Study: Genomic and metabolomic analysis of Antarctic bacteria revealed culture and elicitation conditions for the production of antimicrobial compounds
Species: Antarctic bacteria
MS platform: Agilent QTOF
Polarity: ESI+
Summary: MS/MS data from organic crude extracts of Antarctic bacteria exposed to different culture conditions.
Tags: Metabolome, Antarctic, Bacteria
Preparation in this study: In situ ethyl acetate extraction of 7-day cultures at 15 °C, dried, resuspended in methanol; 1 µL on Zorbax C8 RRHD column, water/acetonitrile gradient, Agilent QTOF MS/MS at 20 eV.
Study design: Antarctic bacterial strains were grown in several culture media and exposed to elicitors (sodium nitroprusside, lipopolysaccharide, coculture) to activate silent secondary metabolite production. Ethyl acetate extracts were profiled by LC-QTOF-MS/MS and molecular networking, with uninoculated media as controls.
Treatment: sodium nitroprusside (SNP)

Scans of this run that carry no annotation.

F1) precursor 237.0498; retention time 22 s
[m/z 62.981: 320 | m/z 104.993: 728 | m/z 119.006: 55 | m/z 137.019: 999 | m/z 138.022: 64 | m/z 139.023: 41 | m/z 162.998: 134 | m/z 177.098: 48 | m/z 222.072: 163 | m/z 237.047: 61]

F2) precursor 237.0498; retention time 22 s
[m/z 62.983: 999 | m/z 72.937: 417 | m/z 83.071: 280 | m/z 97.060: 265 | m/z 104.995: 945 | m/z 107.073: 379 | m/z 123.052: 566 | m/z 147.067: 193 | m/z 154.089: 202 | m/z 163.055: 274]

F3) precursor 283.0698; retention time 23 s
[m/z 179.030: 31 | m/z 192.048: 11 | m/z 219.074: 196 | m/z 220.082: 34 | m/z 241.086: 17 | m/z 283.072: 999]

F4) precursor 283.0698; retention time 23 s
[m/z 86.987: 169 | m/z 162.061: 157 | m/z 191.041: 78 | m/z 192.051: 203 | m/z 193.054: 130 | m/z 219.071: 999 | m/z 220.084: 230 | m/z 221.050: 63 | m/z 265.063: 70 | m/z 283.071: 513]

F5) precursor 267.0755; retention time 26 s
[m/z 101.950: 79 | m/z 136.067: 27 | m/z 203.077: 304 | m/z 206.093: 40 | m/z 209.087: 20 | m/z 211.032: 35 | m/z 226.034: 88 | m/z 237.082: 55 | m/z 267.073: 999]

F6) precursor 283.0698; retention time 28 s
[m/z 153.110: 140 | m/z 175.909: 165 | m/z 211.082: 174 | m/z 219.072: 861 | m/z 222.108: 126 | m/z 240.157: 156 | m/z 242.025: 321 | m/z 255.008: 160 | m/z 260.902: 180 | m/z 283.072: 999]

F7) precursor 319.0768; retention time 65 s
[m/z 91.023: 498 | m/z 174.110: 713 | m/z 198.996: 308 | m/z 209.057: 395 | m/z 260.056: 267 | m/z 286.089: 350 | m/z 290.021: 175 | m/z 302.088: 999]

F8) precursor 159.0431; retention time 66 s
[m/z 77.009: 221 | m/z 103.022: 999 | m/z 104.024: 90 | m/z 105.000: 39 | m/z 106.031: 37 | m/z 116.014: 31 | m/z 131.015: 119 | m/z 132.017: 36]

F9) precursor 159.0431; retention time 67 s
[m/z 55.017: 35 | m/z 72.933: 43 | m/z 77.015: 67 | m/z 103.051: 245 | m/z 105.033: 34 | m/z 131.046: 801 | m/z 132.048: 144 | m/z 133.080: 39 | m/z 134.056: 134 | m/z 159.041: 999]

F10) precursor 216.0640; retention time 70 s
[m/z 69.032: 233 | m/z 84.042: 112 | m/z 132.038: 129 | m/z 142.066: 115 | m/z 148.035: 199 | m/z 170.052: 149 | m/z 188.076: 116 | m/z 190.044: 134 | m/z 198.050: 999 | m/z 199.052: 236]

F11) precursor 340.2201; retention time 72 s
[m/z 58.062: 28 | m/z 156.097: 38 | m/z 185.125: 125 | m/z 186.128: 12 | m/z 211.140: 11 | m/z 225.118: 8 | m/z 269.078: 8 | m/z 315.141: 16 | m/z 324.150: 9 | m/z 340.220: 999]

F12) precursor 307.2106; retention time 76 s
[m/z 86.029: 251 | m/z 104.073: 373 | m/z 151.011: 709 | m/z 195.085: 516 | m/z 223.071: 174 | m/z 263.135: 999 | m/z 266.019: 316 | m/z 272.890: 319 | m/z 283.120: 337 | m/z 292.067: 647]

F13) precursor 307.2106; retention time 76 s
[m/z 57.024: 147 | m/z 60.052: 139 | m/z 69.042: 96 | m/z 84.015: 999 | m/z 104.074: 108 | m/z 150.086: 110 | m/z 205.040: 140 | m/z 223.007: 125 | m/z 233.959: 123 | m/z 263.132: 180]

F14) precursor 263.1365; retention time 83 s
[m/z 58.066: 221 | m/z 156.096: 171 | m/z 161.091: 178 | m/z 173.114: 214 | m/z 181.093: 325 | m/z 195.100: 999 | m/z 203.102: 165 | m/z 220.056: 153 | m/z 222.124: 193 | m/z 247.075: 179]

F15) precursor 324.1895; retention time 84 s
[m/z 58.067: 43 | m/z 168.106: 26 | m/z 169.096: 23 | m/z 193.094: 39 | m/z 195.867: 22 | m/z 196.109: 23 | m/z 267.152: 74 | m/z 279.164: 26 | m/z 298.997: 88 | m/z 324.188: 999]

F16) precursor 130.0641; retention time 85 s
[m/z 51.023: 127 | m/z 58.063: 441 | m/z 59.072: 378 | m/z 60.078: 280 | m/z 73.026: 247 | m/z 77.036: 999 | m/z 103.053: 775 | m/z 104.054: 133 | m/z 105.031: 79 | m/z 130.063: 984]

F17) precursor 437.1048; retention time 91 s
[m/z 169.043: 81 | m/z 181.078: 61 | m/z 184.067: 166 | m/z 235.124: 133 | m/z 263.189: 60 | m/z 277.032: 105 | m/z 285.086: 64 | m/z 296.189: 83 | m/z 378.197: 123 | m/z 437.110: 999]

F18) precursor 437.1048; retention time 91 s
[m/z 153.101: 259 | m/z 154.044: 274 | m/z 174.139: 223 | m/z 184.067: 999 | m/z 185.072: 244 | m/z 279.022: 245 | m/z 379.080: 238 | m/z 401.124: 223 | m/z 420.274: 221 | m/z 437.102: 522]

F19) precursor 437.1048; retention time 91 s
[m/z 58.061: 879 | m/z 70.062: 822 | m/z 86.088: 801 | m/z 97.096: 733 | m/z 109.033: 697 | m/z 113.019: 999 | m/z 176.144: 641 | m/z 196.132: 659 | m/z 243.072: 691 | m/z 360.175: 849]

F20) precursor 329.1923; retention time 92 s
[m/z 159.089: 231 | m/z 194.077: 44 | m/z 217.142: 28 | m/z 245.126: 157 | m/z 302.184: 903 | m/z 303.190: 141 | m/z 329.194: 999]

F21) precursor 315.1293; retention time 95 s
[m/z 81.031: 87 | m/z 135.053: 999 | m/z 136.055: 113 | m/z 193.093: 182 | m/z 315.131: 369]

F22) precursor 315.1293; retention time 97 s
[m/z 58.064: 142 | m/z 135.050: 359 | m/z 193.096: 179 | m/z 202.154: 89 | m/z 205.087: 133 | m/z 230.075: 131 | m/z 288.087: 172 | m/z 289.157: 215 | m/z 291.159: 91 | m/z 315.130: 999]

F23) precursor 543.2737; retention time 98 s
[m/z 59.079: 166 | m/z 66.048: 162 | m/z 191.140: 156 | m/z 246.135: 171 | m/z 265.139: 185 | m/z 283.150: 999 | m/z 284.156: 358 | m/z 377.155: 200 | m/z 430.218: 394 | m/z 431.220: 303]

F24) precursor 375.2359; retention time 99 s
[m/z 58.084: 651 | m/z 67.071: 999 | m/z 261.139: 561 | m/z 272.057: 510 | m/z 273.043: 687 | m/z 275.150: 521 | m/z 292.134: 672 | m/z 292.194: 524 | m/z 330.238: 637 | m/z 362.251: 817]

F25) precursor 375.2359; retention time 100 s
[m/z 58.081: 594 | m/z 81.051: 513 | m/z 105.053: 312 | m/z 139.059: 488 | m/z 174.978: 375 | m/z 227.075: 685 | m/z 246.047: 507 | m/z 262.070: 319 | m/z 272.047: 349 | m/z 274.044: 999]

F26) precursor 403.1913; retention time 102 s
[m/z 80.046: 44 | m/z 111.055: 27 | m/z 211.104: 35 | m/z 251.098: 78 | m/z 253.109: 30 | m/z 274.198: 37 | m/z 275.141: 28 | m/z 305.147: 33 | m/z 345.219: 30 | m/z 403.196: 999]

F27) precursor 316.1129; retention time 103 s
[m/z 58.065: 38 | m/z 86.093: 111 | m/z 121.099: 28 | m/z 156.098: 40 | m/z 166.082: 70 | m/z 212.063: 37 | m/z 217.140: 88 | m/z 231.053: 33 | m/z 299.095: 66 | m/z 316.117: 999]

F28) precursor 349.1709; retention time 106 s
[m/z 81.028: 32 | m/z 84.044: 50 | m/z 107.081: 65 | m/z 176.084: 22 | m/z 180.108: 86 | m/z 197.080: 186 | m/z 294.139: 91 | m/z 322.162: 32 | m/z 334.196: 62 | m/z 349.170: 999]

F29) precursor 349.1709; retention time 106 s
[m/z 81.031: 192 | m/z 175.084: 111 | m/z 197.078: 999 | m/z 198.078: 127 | m/z 218.127: 92 | m/z 225.067: 84 | m/z 264.173: 97 | m/z 323.163: 124 | m/z 332.108: 88 | m/z 349.173: 351]

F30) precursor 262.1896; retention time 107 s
[m/z 81.031: 91 | m/z 109.085: 211 | m/z 176.951: 376 | m/z 177.137: 999 | m/z 178.081: 98 | m/z 178.136: 249 | m/z 207.111: 108 | m/z 219.170: 116 | m/z 234.005: 219 | m/z 262.188: 928]

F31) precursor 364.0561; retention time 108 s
[m/z 337.047: 46 | m/z 338.044: 5 | m/z 339.049: 35 | m/z 364.060: 999]

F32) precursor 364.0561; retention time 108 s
[m/z 58.066: 44 | m/z 80.046: 132 | m/z 81.030: 80 | m/z 193.951: 51 | m/z 195.947: 39 | m/z 337.050: 913 | m/z 338.050: 126 | m/z 339.047: 999 | m/z 340.048: 116 | m/z 364.060: 859]

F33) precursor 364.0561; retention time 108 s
[m/z 50.001: 999 | m/z 58.066: 898 | m/z 80.044: 130 | m/z 81.032: 136 | m/z 82.075: 181 | m/z 144.960: 116 | m/z 172.953: 537 | m/z 174.952: 642 | m/z 193.949: 148 | m/z 249.096: 128]

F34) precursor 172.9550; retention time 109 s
[m/z 74.017: 11 | m/z 108.983: 17 | m/z 126.997: 16 | m/z 144.106: 22 | m/z 144.962: 263 | m/z 146.959: 183 | m/z 147.966: 13 | m/z 150.123: 13 | m/z 172.957: 999]

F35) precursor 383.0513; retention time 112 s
[m/z 81.031: 18 | m/z 105.069: 17 | m/z 135.052: 245 | m/z 136.053: 20 | m/z 193.090: 45 | m/z 237.115: 14 | m/z 311.137: 21 | m/z 367.208: 37 | m/z 368.208: 21 | m/z 383.054: 999]

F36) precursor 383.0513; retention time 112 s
[m/z 91.051: 40 | m/z 119.086: 31 | m/z 135.053: 999 | m/z 136.053: 72 | m/z 193.094: 276 | m/z 209.108: 48 | m/z 211.053: 37 | m/z 237.108: 59 | m/z 358.067: 30 | m/z 383.049: 75]

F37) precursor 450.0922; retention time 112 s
[m/z 144.046: 11 | m/z 165.101: 40 | m/z 192.109: 339 | m/z 193.112: 21 | m/z 366.051: 11 | m/z 422.102: 25 | m/z 423.077: 36 | m/z 425.090: 31 | m/z 426.086: 14 | m/z 450.095: 999]

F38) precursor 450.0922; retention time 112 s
[m/z 165.101: 97 | m/z 192.111: 999 | m/z 193.113: 76 | m/z 450.094: 259]

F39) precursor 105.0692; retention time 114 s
[m/z 51.018: 124 | m/z 77.035: 996 | m/z 78.039: 43 | m/z 79.050: 231 | m/z 80.054: 42 | m/z 103.051: 101 | m/z 105.066: 999]

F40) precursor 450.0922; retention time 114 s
[m/z 70.035: 184 | m/z 80.044: 240 | m/z 102.047: 188 | m/z 135.108: 288 | m/z 140.106: 315 | m/z 165.091: 247 | m/z 172.950: 999 | m/z 173.957: 305 | m/z 174.949: 484 | m/z 315.072: 166]

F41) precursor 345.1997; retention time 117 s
[m/z 110.116: 284 | m/z 138.112: 85 | m/z 156.124: 80 | m/z 174.974: 91 | m/z 224.150: 994 | m/z 225.151: 168 | m/z 259.188: 174 | m/z 261.008: 108 | m/z 310.187: 999 | m/z 311.193: 253]

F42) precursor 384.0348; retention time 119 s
[m/z 104.961: 45 | m/z 105.057: 999 | m/z 121.048: 61 | m/z 133.086: 46 | m/z 166.067: 91 | m/z 194.072: 87 | m/z 212.936: 72 | m/z 367.200: 95 | m/z 369.197: 80 | m/z 370.089: 47]

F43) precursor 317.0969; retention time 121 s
[m/z 81.020: 164 | m/z 109.011: 59 | m/z 145.012: 104 | m/z 162.106: 60 | m/z 174.940: 58 | m/z 231.052: 999 | m/z 232.057: 105 | m/z 233.058: 71 | m/z 251.092: 55 | m/z 253.180: 62]

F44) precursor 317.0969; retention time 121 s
[m/z 81.021: 999 | m/z 103.024: 63 | m/z 109.014: 239 | m/z 109.088: 68 | m/z 145.016: 661 | m/z 192.049: 86 | m/z 205.159: 64 | m/z 219.067: 99 | m/z 231.051: 690 | m/z 232.050: 203]

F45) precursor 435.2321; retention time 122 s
[m/z 55.047: 183 | m/z 96.072: 197 | m/z 140.061: 545 | m/z 178.085: 154 | m/z 193.080: 178 | m/z 199.045: 232 | m/z 224.946: 178 | m/z 279.163: 161 | m/z 379.162: 202 | m/z 435.233: 999]

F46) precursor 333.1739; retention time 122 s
[m/z 69.029: 24 | m/z 86.087: 16 | m/z 112.076: 16 | m/z 174.943: 18 | m/z 175.080: 14 | m/z 181.074: 42 | m/z 255.063: 26 | m/z 303.146: 17 | m/z 304.181: 15 | m/z 333.171: 999]

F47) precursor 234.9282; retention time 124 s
[m/z 81.068: 750 | m/z 109.099: 513 | m/z 127.073: 285 | m/z 161.098: 276 | m/z 194.154: 230 | m/z 207.099: 414 | m/z 207.168: 266 | m/z 209.113: 311 | m/z 219.061: 267 | m/z 234.929: 999]

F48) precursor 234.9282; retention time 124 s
[m/z 55.020: 688 | m/z 55.051: 325 | m/z 67.054: 436 | m/z 69.069: 589 | m/z 71.009: 582 | m/z 79.056: 481 | m/z 96.087: 442 | m/z 115.051: 432 | m/z 151.062: 640 | m/z 206.082: 999]

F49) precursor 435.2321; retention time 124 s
[m/z 59.060: 145 | m/z 60.056: 223 | m/z 140.067: 173 | m/z 159.116: 55 | m/z 170.016: 61 | m/z 206.099: 68 | m/z 261.158: 60 | m/z 417.090: 79 | m/z 422.282: 61 | m/z 435.235: 999]

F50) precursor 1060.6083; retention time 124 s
[m/z 131.009: 33 | m/z 543.246: 22 | m/z 588.322: 10 | m/z 676.924: 21 | m/z 684.504: 51 | m/z 817.924: 8 | m/z 1016.615: 23 | m/z 1054.159: 9 | m/z 1054.681: 10 | m/z 1060.616: 999]

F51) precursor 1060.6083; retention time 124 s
[m/z 695.356: 22 | m/z 696.104: 23 | m/z 765.070: 80 | m/z 786.441: 24 | m/z 855.537: 53 | m/z 930.873: 25 | m/z 962.560: 22 | m/z 983.528: 23 | m/z 1054.917: 27 | m/z 1060.613: 999]

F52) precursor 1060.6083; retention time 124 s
[m/z 140.066: 40 | m/z 141.067: 36 | m/z 162.045: 49 | m/z 198.969: 69 | m/z 224.118: 42 | m/z 591.902: 44 | m/z 731.388: 49 | m/z 786.446: 54 | m/z 1016.599: 58 | m/z 1060.611: 999]

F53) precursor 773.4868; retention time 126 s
[m/z 126.135: 56 | m/z 361.174: 77 | m/z 389.997: 237 | m/z 398.248: 999 | m/z 399.239: 340 | m/z 400.239: 145 | m/z 773.490: 638]

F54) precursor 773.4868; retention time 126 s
[m/z 198.052: 74 | m/z 209.123: 136 | m/z 398.241: 999 | m/z 399.234: 153 | m/z 399.266: 108 | m/z 408.148: 58 | m/z 492.290: 101 | m/z 657.308: 83 | m/z 673.159: 70 | m/z 758.475: 54]

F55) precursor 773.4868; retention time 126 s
[m/z 270.071: 106 | m/z 332.176: 165 | m/z 360.168: 126 | m/z 378.078: 75 | m/z 389.997: 75 | m/z 398.239: 999 | m/z 399.251: 171 | m/z 400.261: 72 | m/z 406.000: 166 | m/z 411.268: 107]

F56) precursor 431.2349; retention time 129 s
[m/z 224.131: 241 | m/z 260.987: 345 | m/z 310.160: 423 | m/z 345.201: 140 | m/z 346.040: 229 | m/z 347.062: 199 | m/z 348.034: 170 | m/z 396.197: 258 | m/z 397.211: 136 | m/z 431.235: 999]

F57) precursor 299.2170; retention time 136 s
[m/z 111.113: 14 | m/z 208.893: 5 | m/z 299.218: 999]

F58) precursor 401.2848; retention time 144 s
[m/z 69.032: 315 | m/z 71.086: 73 | m/z 88.044: 78 | m/z 129.054: 202 | m/z 151.144: 45 | m/z 172.960: 79 | m/z 329.202: 121 | m/z 401.281: 999]

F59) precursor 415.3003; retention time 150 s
[m/z 251.049: 305 | m/z 415.303: 999]

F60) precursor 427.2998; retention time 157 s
[m/z 177.117: 7 | m/z 427.304: 999]

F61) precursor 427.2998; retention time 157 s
[m/z 343.246: 8 | m/z 427.304: 999]

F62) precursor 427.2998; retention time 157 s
[m/z 95.082: 592 | m/z 129.054: 999 | m/z 135.060: 450 | m/z 211.893: 49 | m/z 259.117: 234 | m/z 277.800: 213]

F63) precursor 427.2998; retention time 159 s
[m/z 69.031: 38 | m/z 129.056: 29 | m/z 147.069: 34 | m/z 312.203: 33 | m/z 341.206: 23 | m/z 351.961: 11 | m/z 411.307: 39 | m/z 413.323: 78 | m/z 424.756: 31 | m/z 427.302: 999]

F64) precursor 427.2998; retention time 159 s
[m/z 57.071: 747 | m/z 69.069: 999 | m/z 81.032: 552 | m/z 83.046: 739 | m/z 85.025: 473 | m/z 85.105: 285 | m/z 91.061: 376 | m/z 123.113: 996 | m/z 149.130: 740 | m/z 157.101: 978]

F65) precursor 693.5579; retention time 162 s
[m/z 455.340: 5 | m/z 553.478: 11 | m/z 681.015: 11 | m/z 693.563: 999]

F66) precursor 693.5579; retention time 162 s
[m/z 137.132: 11 | m/z 259.120: 10 | m/z 293.168: 8 | m/z 309.305: 8 | m/z 402.241: 8 | m/z 409.302: 9 | m/z 552.511: 8 | m/z 553.475: 10 | m/z 554.494: 9 | m/z 693.561: 999]

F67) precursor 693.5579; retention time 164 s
[m/z 55.016: 24 | m/z 83.090: 26 | m/z 135.113: 18 | m/z 150.063: 22 | m/z 375.212: 22 | m/z 437.316: 19 | m/z 600.076: 28 | m/z 600.114: 19 | m/z 612.324: 27 | m/z 693.563: 999]

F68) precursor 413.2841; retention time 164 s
[m/z 73.047: 82 | m/z 83.047: 172 | m/z 99.042: 79 | m/z 123.115: 80 | m/z 131.049: 85 | m/z 133.083: 92 | m/z 193.108: 131 | m/z 224.207: 132 | m/z 323.318: 96 | m/z 413.285: 999]

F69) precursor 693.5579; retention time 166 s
[m/z 348.153: 671 | m/z 603.125: 999]

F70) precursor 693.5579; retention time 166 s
[m/z 85.112: 999 | m/z 300.156: 900 | m/z 341.035: 651 | m/z 365.206: 675 | m/z 368.744: 643 | m/z 454.306: 704 | m/z 575.388: 863 | m/z 634.187: 571 | m/z 676.500: 581 | m/z 676.653: 902]

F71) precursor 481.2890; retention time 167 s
[m/z 81.065: 429 | m/z 228.037: 157 | m/z 255.131: 173 | m/z 265.264: 157 | m/z 339.151: 344 | m/z 355.225: 627 | m/z 356.229: 359 | m/z 357.241: 71 | m/z 481.284: 999]

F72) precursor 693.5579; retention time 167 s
[m/z 242.300: 6 | m/z 247.130: 12 | m/z 256.125: 7 | m/z 304.271: 8 | m/z 421.204: 6 | m/z 690.670: 6 | m/z 691.378: 7 | m/z 693.564: 999]

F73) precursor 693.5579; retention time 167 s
[m/z 67.052: 11 | m/z 175.193: 10 | m/z 242.284: 21 | m/z 274.093: 11 | m/z 338.178: 9 | m/z 377.232: 10 | m/z 541.765: 7 | m/z 553.473: 9 | m/z 637.346: 19 | m/z 693.567: 999]

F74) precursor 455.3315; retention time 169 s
[m/z 455.336: 999]

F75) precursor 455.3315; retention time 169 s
[m/z 185.128: 7 | m/z 455.336: 999]

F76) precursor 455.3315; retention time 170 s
[m/z 455.336: 999]

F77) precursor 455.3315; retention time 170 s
[m/z 455.337: 999 | m/z 455.471: 7 | m/z 455.504: 6]

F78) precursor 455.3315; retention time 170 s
[m/z 190.076: 182 | m/z 274.254: 999]

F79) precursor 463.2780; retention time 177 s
[m/z 336.172: 52 | m/z 355.232: 82 | m/z 355.251: 67 | m/z 448.437: 161 | m/z 463.283: 999]

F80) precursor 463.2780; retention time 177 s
[m/z 130.088: 88 | m/z 213.132: 65 | m/z 355.228: 725 | m/z 391.309: 108 | m/z 463.279: 999]

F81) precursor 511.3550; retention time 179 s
[m/z 83.047: 18 | m/z 120.954: 7 | m/z 269.131: 38 | m/z 327.257: 59 | m/z 404.246: 14 | m/z 404.302: 29 | m/z 454.361: 26 | m/z 493.260: 9 | m/z 499.737: 9 | m/z 511.360: 999]

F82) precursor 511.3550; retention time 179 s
[m/z 119.084: 60 | m/z 133.081: 49 | m/z 272.120: 72 | m/z 330.144: 38 | m/z 428.315: 27 | m/z 428.830: 50 | m/z 456.287: 31 | m/z 479.346: 30 | m/z 497.351: 29 | m/z 511.360: 999]

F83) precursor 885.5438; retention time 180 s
[m/z 107.100: 8 | m/z 557.309: 5 | m/z 574.186: 9 | m/z 883.178: 6 | m/z 885.555: 999]

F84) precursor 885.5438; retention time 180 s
[m/z 229.214: 9 | m/z 376.301: 8 | m/z 397.214: 11 | m/z 432.062: 7 | m/z 697.399: 5 | m/z 716.303: 6 | m/z 726.528: 11 | m/z 729.472: 5 | m/z 807.378: 5 | m/z 885.556: 999]

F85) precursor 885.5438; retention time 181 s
[m/z 59.061: 11 | m/z 195.173: 10 | m/z 262.149: 11 | m/z 263.231: 13 | m/z 388.355: 10 | m/z 495.249: 11 | m/z 606.340: 13 | m/z 643.602: 10 | m/z 712.642: 10 | m/z 885.554: 999]

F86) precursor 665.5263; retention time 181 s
[m/z 57.068: 27 | m/z 81.066: 21 | m/z 131.069: 16 | m/z 475.373: 10 | m/z 576.406: 17 | m/z 625.434: 19 | m/z 631.457: 10 | m/z 649.584: 31 | m/z 650.596: 12 | m/z 665.530: 999]

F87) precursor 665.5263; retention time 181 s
[m/z 57.032: 42 | m/z 75.045: 44 | m/z 105.068: 48 | m/z 123.120: 16 | m/z 281.106: 23 | m/z 294.162: 18 | m/z 341.309: 20 | m/z 604.421: 15 | m/z 662.539: 15 | m/z 665.530: 999]

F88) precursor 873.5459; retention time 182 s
[m/z 506.107: 7 | m/z 694.528: 9 | m/z 859.802: 9 | m/z 869.154: 6 | m/z 873.556: 999]

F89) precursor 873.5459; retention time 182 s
[m/z 129.087: 6 | m/z 179.102: 9 | m/z 693.490: 7 | m/z 711.527: 12 | m/z 814.679: 5 | m/z 842.707: 5 | m/z 873.557: 999]

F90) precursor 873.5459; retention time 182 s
[m/z 207.093: 9 | m/z 210.976: 28 | m/z 221.235: 14 | m/z 347.213: 23 | m/z 433.354: 18 | m/z 575.511: 14 | m/z 711.488: 9 | m/z 711.522: 9 | m/z 827.755: 13 | m/z 873.555: 999]

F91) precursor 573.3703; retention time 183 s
[m/z 305.111: 23 | m/z 432.428: 61 | m/z 441.491: 13 | m/z 460.216: 20 | m/z 571.354: 10 | m/z 573.372: 999]

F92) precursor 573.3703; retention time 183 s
[m/z 152.081: 736 | m/z 206.103: 864 | m/z 225.108: 408 | m/z 243.094: 674 | m/z 285.238: 529 | m/z 302.250: 894 | m/z 371.332: 999 | m/z 382.389: 428 | m/z 439.305: 589 | m/z 539.375: 504]

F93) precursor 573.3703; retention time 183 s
[m/z 57.034: 720 | m/z 95.089: 610 | m/z 110.095: 203 | m/z 229.084: 352 | m/z 261.120: 670 | m/z 447.832: 361 | m/z 453.330: 281 | m/z 527.356: 585 | m/z 546.400: 400 | m/z 573.370: 999]

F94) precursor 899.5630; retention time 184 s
[m/z 341.301: 5 | m/z 899.571: 999]

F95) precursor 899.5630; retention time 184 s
[m/z 303.235: 9 | m/z 414.224: 15 | m/z 673.474: 7 | m/z 869.410: 6 | m/z 899.571: 999]

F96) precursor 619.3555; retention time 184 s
[m/z 59.047: 112 | m/z 391.207: 18 | m/z 619.357: 999]

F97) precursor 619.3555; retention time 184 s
[m/z 59.057: 148 | m/z 138.073: 86 | m/z 197.127: 128 | m/z 294.212: 53 | m/z 363.202: 250 | m/z 391.175: 86 | m/z 391.214: 26 | m/z 393.206: 57 | m/z 573.357: 125 | m/z 619.362: 999]

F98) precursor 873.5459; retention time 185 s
[m/z 409.932: 21 | m/z 539.519: 27 | m/z 620.513: 21 | m/z 732.840: 60 | m/z 799.710: 79 | m/z 873.547: 999]

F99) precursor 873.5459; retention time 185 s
[m/z 85.097: 150 | m/z 95.085: 394 | m/z 449.236: 95 | m/z 614.584: 117 | m/z 671.579: 78 | m/z 789.264: 109 | m/z 814.725: 160 | m/z 839.744: 118 | m/z 856.763: 232 | m/z 873.555: 999]

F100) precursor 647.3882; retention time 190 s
[m/z 515.254: 33 | m/z 644.865: 22 | m/z 647.389: 999]

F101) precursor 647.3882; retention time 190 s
[m/z 495.327: 85 | m/z 647.397: 999]

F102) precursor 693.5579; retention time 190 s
[m/z 408.226: 18 | m/z 436.236: 18 | m/z 437.235: 54 | m/z 676.517: 16 | m/z 677.511: 8 | m/z 690.215: 7 | m/z 690.379: 7 | m/z 691.080: 10 | m/z 691.242: 6 | m/z 693.565: 999]

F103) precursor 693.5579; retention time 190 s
[m/z 69.069: 54 | m/z 129.054: 57 | m/z 170.050: 36 | m/z 309.272: 55 | m/z 341.020: 47 | m/z 395.245: 57 | m/z 436.231: 88 | m/z 437.236: 121 | m/z 521.373: 34 | m/z 693.565: 999]

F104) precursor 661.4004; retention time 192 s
[m/z 151.146: 84 | m/z 286.803: 52 | m/z 421.300: 31 | m/z 436.194: 80 | m/z 607.385: 59 | m/z 643.568: 39 | m/z 646.492: 93 | m/z 646.628: 30 | m/z 659.638: 29 | m/z 661.403: 999]

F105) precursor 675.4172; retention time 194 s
[m/z 675.424: 999 | m/z 675.622: 8]

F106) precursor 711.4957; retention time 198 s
[m/z 117.052: 12 | m/z 299.251: 8 | m/z 307.223: 5 | m/z 381.332: 6 | m/z 469.281: 6 | m/z 483.296: 9 | m/z 711.502: 999]

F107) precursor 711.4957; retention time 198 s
[m/z 57.029: 6 | m/z 119.056: 8 | m/z 145.051: 8 | m/z 285.236: 9 | m/z 383.279: 7 | m/z 469.268: 11 | m/z 470.271: 11 | m/z 483.316: 9 | m/z 484.311: 10 | m/z 711.501: 999]

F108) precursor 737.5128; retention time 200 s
[m/z 57.068: 6 | m/z 255.229: 5 | m/z 483.280: 24 | m/z 483.309: 24 | m/z 734.803: 7 | m/z 735.294: 7 | m/z 737.518: 999]

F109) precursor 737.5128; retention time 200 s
[m/z 71.050: 13 | m/z 483.295: 11 | m/z 495.316: 6 | m/z 737.517: 999]

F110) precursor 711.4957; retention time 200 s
[m/z 447.283: 17 | m/z 483.286: 38 | m/z 497.313: 45 | m/z 655.587: 40 | m/z 669.448: 45 | m/z 711.499: 999]

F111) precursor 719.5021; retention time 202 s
[m/z 85.098: 39 | m/z 299.259: 187 | m/z 300.259: 76 | m/z 301.251: 19 | m/z 435.237: 535 | m/z 436.236: 285 | m/z 453.253: 100 | m/z 523.465: 104 | m/z 661.459: 25 | m/z 719.509: 999]

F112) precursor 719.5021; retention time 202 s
[m/z 83.090: 32 | m/z 299.262: 30 | m/z 435.236: 999 | m/z 436.237: 375 | m/z 437.249: 48 | m/z 453.245: 89]

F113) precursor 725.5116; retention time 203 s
[m/z 299.269: 18 | m/z 467.791: 11 | m/z 483.289: 12 | m/z 484.312: 12 | m/z 725.518: 999]

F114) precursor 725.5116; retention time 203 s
[m/z 129.049: 16 | m/z 211.197: 24 | m/z 353.331: 16 | m/z 483.285: 48 | m/z 711.261: 11 | m/z 725.518: 999]

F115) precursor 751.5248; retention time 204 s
[m/z 79.018: 7 | m/z 81.071: 12 | m/z 85.031: 5 | m/z 483.307: 9 | m/z 509.299: 16 | m/z 751.532: 999]

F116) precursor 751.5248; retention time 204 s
[m/z 69.072: 7 | m/z 91.039: 10 | m/z 97.022: 11 | m/z 110.103: 7 | m/z 284.276: 9 | m/z 295.221: 6 | m/z 473.321: 6 | m/z 483.288: 27 | m/z 509.304: 18 | m/z 751.530: 999]

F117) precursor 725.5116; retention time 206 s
[m/z 57.071: 72 | m/z 97.025: 60 | m/z 103.041: 56 | m/z 282.057: 29 | m/z 331.182: 29 | m/z 473.288: 27 | m/z 483.295: 31 | m/z 669.351: 37 | m/z 709.555: 39 | m/z 725.516: 999]

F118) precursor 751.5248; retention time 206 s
[m/z 99.075: 44 | m/z 279.693: 14 | m/z 311.249: 11 | m/z 312.253: 48 | m/z 746.403: 7 | m/z 751.532: 999]
